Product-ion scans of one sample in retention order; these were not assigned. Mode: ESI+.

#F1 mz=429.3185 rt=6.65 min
MZ: [429.3214, 427.2385, 414.2278, 391.1950, 389.1616, 388.1538, 387.1591, 375.3040, 372.1930, 371.1917, 369.1944, 354.7590, 353.1726, 351.1668, 275.0887, 267.0656, 265.1610, 251.2219, 208.9933, 207.0591, 173.0211, 165.0976, 151.1500, 123.1134, 77.0982]
RelativeIntensity: [100, 4, 3, 4, 5, 5, 5, 4, 9, 29, 4, 4, 15, 4, 4, 3, 4, 6, 5, 4, 5, 16, 8, 5, 6]

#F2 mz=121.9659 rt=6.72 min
MZ: [121.9667, 118.9465, 113.9631, 98.9545]
RelativeIntensity: [100, 6, 11, 9]

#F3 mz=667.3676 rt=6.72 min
MZ: [667.3701, 665.3940, 664.4646, 664.4332, 663.4739, 607.3470, 606.3718, 548.3250, 547.3214, 487.3096, 427.2857, 426.3171, 425.2721, 391.7357, 367.2670, 359.2804, 346.9458, 325.2780, 307.2604, 283.2624, 255.2379, 234.1457, 202.1236, 175.0918, 102.0680, 101.0981, 89.0583, 83.0516]
RelativeIntensity: [100, 32, 13, 6, 6, 25, 8, 11, 16, 10, 11, 6, 6, 5, 8, 5, 7, 15, 9, 5, 5, 5, 5, 5, 5, 6, 7, 7]

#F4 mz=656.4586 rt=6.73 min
MZ: [656.4504, 654.3791, 654.0443, 653.4099, 652.8714, 641.4885, 620.1546, 577.9326, 561.1179, 558.0153, 526.3435, 495.3260, 495.2597, 371.2224, 271.1510, 256.2250, 243.1514, 227.2011, 221.1401, 217.1616, 177.1117, 173.1370, 134.0883, 133.0872, 123.0818, 120.0881, 87.0439, 80.0549]
RelativeIntensity: [75, 9, 10, 11, 10, 12, 8, 8, 9, 10, 11, 9, 11, 13, 8, 11, 9, 100, 13, 8, 28, 9, 9, 14, 8, 10, 46, 10]

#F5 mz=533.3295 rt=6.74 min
MZ: [533.3349, 531.3867, 531.2598, 530.3878, 530.3254, 522.3423, 475.3202, 473.0750, 428.3079, 382.2521, 329.0534, 309.1841, 298.1714, 272.1604, 256.2422, 255.2350, 227.1314, 194.9364, 180.1038, 179.1861, 177.1113, 166.0890, 157.0887, 155.0923, 142.1631, 133.0867, 117.0882, 89.0595]
RelativeIntensity: [70, 100, 10, 4, 7, 5, 6, 4, 4, 4, 6, 6, 5, 4, 9, 43, 4, 4, 4, 4, 5, 12, 6, 5, 4, 13, 10, 7]

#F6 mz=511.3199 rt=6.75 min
MZ: [511.3160, 508.2914, 451.4698, 449.2844, 399.7410, 378.2267, 359.7448, 341.7498, 331.2742, 331.1502, 327.2105, 309.9030, 309.1955, 261.1373, 256.2614, 256.2330, 255.2317, 255.1853, 233.1619, 232.1286, 227.1973, 203.1792, 175.1343, 175.0956, 155.0971, 109.0665, 107.0701, 97.1064]
RelativeIntensity: [100, 9, 6, 5, 4, 6, 5, 4, 4, 4, 7, 4, 4, 4, 4, 18, 76, 4, 4, 4, 9, 4, 8, 4, 4, 4, 4, 5]

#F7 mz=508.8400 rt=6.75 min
MZ: [507.3040, 506.3597, 500.8450, 500.8079, 449.2691, 447.6976, 447.2763, 443.2729, 387.2539, 381.2598, 340.9247, 315.2162, 298.6768, 293.1862, 291.2123, 280.7057, 256.2351, 255.2329, 232.1319, 221.1348, 207.1119, 181.1512, 177.1151, 175.1288, 165.0893, 133.0854, 124.0804, 121.0989]
RelativeIntensity: [8, 4, 4, 8, 8, 4, 5, 4, 13, 4, 4, 10, 4, 5, 4, 6, 12, 100, 9, 6, 5, 6, 8, 4, 4, 12, 5, 4]

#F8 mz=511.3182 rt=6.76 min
MZ: [511.3153, 509.3223, 509.2404, 508.8358, 508.2973, 507.4147, 482.4378, 468.8629, 452.0440, 395.7201, 391.2951, 327.2014, 325.2705, 293.2032, 283.1756, 271.1755, 269.0304, 256.2333, 255.2331, 227.2018, 210.1214, 206.9239, 201.1684, 189.0240, 175.1338, 133.0882, 117.0929, 89.0598]
RelativeIntensity: [100, 5, 7, 9, 7, 4, 5, 4, 7, 4, 4, 4, 5, 4, 4, 5, 4, 23, 80, 16, 4, 4, 4, 4, 5, 6, 9, 14]

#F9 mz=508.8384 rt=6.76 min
MZ: [508.8387, 507.2937, 505.8160, 505.3427, 481.2591, 475.5017, 459.2878, 445.9536, 327.2038, 315.7113, 293.7062, 283.1772, 283.1595, 256.2357, 255.2310, 232.1272, 227.1997, 225.1492, 210.8775, 210.1222, 199.1040, 177.1091, 175.1343, 144.0793, 134.0951, 133.0867, 129.0609, 89.0583]
RelativeIntensity: [7, 16, 6, 8, 6, 5, 6, 6, 11, 5, 6, 6, 5, 33, 100, 7, 12, 7, 5, 6, 5, 8, 5, 5, 6, 12, 5, 22]

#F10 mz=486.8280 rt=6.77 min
MZ: [485.3063, 484.4118, 484.3214, 477.8339, 450.9158, 431.3441, 421.2729, 393.4838, 383.2045, 373.2213, 366.6859, 366.2703, 353.2136, 276.1604, 256.2377, 255.2319, 233.2324, 222.1394, 217.1069, 212.2010, 211.2041, 165.1599, 160.0191, 155.0224, 152.0583, 137.1314, 89.0591, 85.0258]
RelativeIntensity: [10, 4, 4, 4, 5, 5, 8, 6, 4, 8, 5, 4, 5, 6, 28, 100, 5, 5, 5, 5, 23, 4, 5, 5, 6, 4, 18, 5]

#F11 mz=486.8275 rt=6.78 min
MZ: [485.2728, 478.8136, 478.3211, 476.3454, 469.3295, 413.2531, 387.1721, 333.1777, 315.1918, 307.1737, 256.2392, 256.1859, 255.2328, 254.1405, 232.1292, 212.2070, 211.2035, 210.1169, 188.1056, 178.0526, 177.1132, 155.1003, 149.1308, 144.0773, 137.1275, 136.1214, 133.0910, 89.0588]
RelativeIntensity: [9, 5, 4, 5, 6, 6, 5, 7, 5, 5, 28, 4, 100, 4, 7, 5, 6, 12, 8, 5, 13, 4, 4, 5, 4, 5, 9, 18]

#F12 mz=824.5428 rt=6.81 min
MZ: [824.5436, 822.5157, 821.5974, 821.5058, 596.3296, 595.3297, 256.2340]
RelativeIntensity: [100, 1, 1, 1, 1, 4, 1]

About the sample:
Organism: Homo sapiens
MS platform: maXis impact HD
Preparation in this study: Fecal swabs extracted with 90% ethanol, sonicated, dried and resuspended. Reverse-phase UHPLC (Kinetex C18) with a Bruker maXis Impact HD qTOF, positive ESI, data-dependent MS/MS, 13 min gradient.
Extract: 90% ethanol-water
Method: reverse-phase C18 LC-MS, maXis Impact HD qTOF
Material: stool (fecal swab)
Title: American Gut Phase 1 - Metabolomics
Tags: human, stool, fecal, metabolome
